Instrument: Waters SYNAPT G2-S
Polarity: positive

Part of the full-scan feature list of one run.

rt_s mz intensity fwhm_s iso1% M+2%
7 187.0016 3.6e2 9 - -
8 113.0907 4.4e2 7 - -
10 175.0979 8.4e2 9 - -
10 199.9478 2.7e2 8 - -
13 184.8852 7.9e2 7 - -
13 141.1017 3.7e2 7 - -
14 365.2048 6.1e2 6 - -
14 845.6922 4.7e2 9 - -
15 201.8879 4.6e2 8 - -
15 157.0458 3.7e2 10 - -
16 224.9108 4.9e2 8 - -
16 135.0799 3.8e2 8 - -
18 168.9539 1.3e3 3 - -
19 104.0086 7.8e3 10 - -
19 106.0042 5.9e3 8 - -
19 181.9855 4.1e3 7 - -
19 140.9596 3.9e3 8 - -
19 226.8725 1.5e3 3 - -
20 158.0961 5.9e3 6 - -
20 229.1405 5.6e3 8 - -
20 550.3415 4.3e3 6 - -
20 307.0956 4.3e3 8 - -
20 147.0309 3.4e3 6 - -
20 399.1212 3.2e3 7 - -
20 489.2891 2.9e3 7 - -
20 721.5032 2.6e3 10 - -
20 192.9396 2.5e3 11 - -
20 219.0470 2.4e3 7 - -
20 145.0350 1.7e3 9 - -
20 244.9176 1.7e3 5 - -
22 615.4514 1.3e4 8 40 -
22 660.4856 1.1e4 7 32 -
22 214.9168 1.1e4 7 - -
22 659.4778 1.1e4 9 48 -
22 571.4249 9.7e3 8 48 -
22 593.4400 8.5e3 8 64 -
22 230.8894 7.5e3 7 - -
22 84.9597 7.3e3 9 - -
22 848.5118 7.1e3 8 51 -
22 620.5073 7.1e3 9 49 -
